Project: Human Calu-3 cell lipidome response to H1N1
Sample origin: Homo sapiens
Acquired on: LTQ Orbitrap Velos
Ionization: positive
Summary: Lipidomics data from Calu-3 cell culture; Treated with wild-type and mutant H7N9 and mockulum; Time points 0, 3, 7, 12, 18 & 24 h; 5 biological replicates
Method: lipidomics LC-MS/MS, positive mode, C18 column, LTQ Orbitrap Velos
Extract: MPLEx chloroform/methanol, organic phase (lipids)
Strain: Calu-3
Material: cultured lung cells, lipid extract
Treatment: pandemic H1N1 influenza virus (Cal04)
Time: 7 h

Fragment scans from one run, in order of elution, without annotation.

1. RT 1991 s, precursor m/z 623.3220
• 623.317 (100)
• 567.255 (1)
• 511.192 (1)
• 435.159 (12)
• 434.157 (13)
• 433.154 (5)
• 379.097 (1)
• 378.095 (2)
• 377.091 (1)
• 322.032 (1)
• 321.028 (1)
• 296.113 (1)
• 295.109 (1)
• 246.001 (1)
• 244.997 (2)
• 239.046 (1)
• 190.167 (1)
• 189.164 (1)
• 148.120 (1)
• 147.117 (2)

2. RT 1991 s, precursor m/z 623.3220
• 567.291 (81)
• 566.304 (22)
• 511.226 (35)
• 510.236 (23)
• 455.226 (7)
• 454.107 (8)
• 435.180 (87)
• 434.181 (100)
• 433.185 (39)
• 379.121 (9)
• 378.123 (13)
• 377.108 (8)
• 353.274 (6)
• 352.159 (8)
• 337.196 (7)
• 336.165 (9)
• 296.163 (6)
• 280.097 (7)
• 279.149 (5)
• 272.153 (7)

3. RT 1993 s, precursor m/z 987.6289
• 978.512 (6)
• 970.170 (8)
• 935.544 (4)
• 931.693 (3)
• 929.247 (7)
• 928.338 (6)
• 927.464 (9)
• 917.861 (5)
• 900.777 (3)
• 888.958 (3)
• 871.327 (3)
• 795.270 (4)
• 759.538 (4)
• 723.491 (4)
• 661.314 (7)
• 660.357 (4)
• 657.977 (3)
• 647.621 (5)
• 643.342 (100)
• 641.252 (6)
• 629.940 (3)
• 613.294 (4)
• 588.539 (4)
• 542.371 (5)
• 531.274 (6)
• 367.277 (4)
• 322.969 (6)

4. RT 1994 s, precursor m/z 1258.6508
• 1245.354 (15)
• 1240.685 (100)
• 1231.756 (92)
• 1230.665 (44)
• 1228.998 (27)
• 1227.251 (15)
• 1213.928 (14)
• 1204.241 (36)
• 1197.989 (14)
• 1196.589 (36)
• 1191.757 (26)
• 1162.177 (78)
• 1157.822 (64)
• 1138.830 (59)
• 1136.085 (45)
• 1105.497 (44)
• 1090.239 (26)
• 978.317 (14)
• 950.685 (34)
• 939.268 (21)
• 924.668 (26)
• 896.797 (54)
• 893.328 (24)
• 892.348 (22)
• 730.227 (35)
• 664.379 (38)
• 573.727 (21)
• 537.227 (24)

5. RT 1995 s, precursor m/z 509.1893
• 453.148 (100)
• 397.104 (4)
• 279.103 (8)
• 223.046 (11)

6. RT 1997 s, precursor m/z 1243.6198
• 1226.388 (6)
• 1225.573 (10)
• 1199.063 (4)
• 1156.515 (3)
• 1125.517 (4)
• 623.335 (61)
• 622.415 (100)
• 621.305 (44)
• 509.249 (7)
• 434.344 (3)

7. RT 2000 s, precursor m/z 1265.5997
• 645.386 (56)
• 644.346 (100)
• 643.318 (53)

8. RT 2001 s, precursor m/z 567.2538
• 567.254 (100)
• 511.191 (94)
• 510.190 (21)
• 455.128 (56)
• 454.125 (32)
• 399.066 (14)
• 398.065 (9)
• 379.097 (24)
• 378.095 (28)
• 377.092 (23)
• 337.183 (10)
• 336.182 (12)
• 322.032 (7)
• 281.120 (29)
• 280.118 (43)
• 279.114 (28)
• 273.212 (34)
• 272.209 (33)
• 271.205 (23)
• 225.057 (20)
• 224.055 (57)
• 223.052 (60)
• 217.149 (20)
• 216.146 (38)
• 215.143 (31)
• 160.084 (13)
• 159.080 (11)
• 148.121 (9)

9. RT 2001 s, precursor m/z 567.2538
• 511.211 (100)
• 510.230 (23)
• 455.083 (6)
• 454.230 (3)
• 337.210 (8)
• 336.219 (13)
• 335.217 (4)
• 273.219 (6)
• 272.220 (5)
• 271.263 (6)
• 215.140 (3)

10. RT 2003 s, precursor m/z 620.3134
• 509.277 (15)
• 469.905 (6)
• 433.198 (100)
• 321.179 (13)
• 295.113 (11)
• 209.093 (7)

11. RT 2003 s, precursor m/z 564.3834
• 509.184 (100)
• 501.276 (3)
• 453.121 (36)
• 377.091 (56)
• 335.176 (11)
• 295.110 (4)
• 279.114 (33)
• 271.205 (25)
• 243.174 (3)
• 241.062 (4)
• 239.047 (4)
• 223.051 (25)
• 215.143 (23)
• 159.081 (8)
• 147.117 (5)

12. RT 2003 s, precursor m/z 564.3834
• 510.062 (4)
• 509.157 (100)
• 453.108 (9)
• 377.153 (23)
• 335.143 (10)
• 279.067 (7)
• 271.209 (12)
• 223.032 (4)
• 215.218 (5)
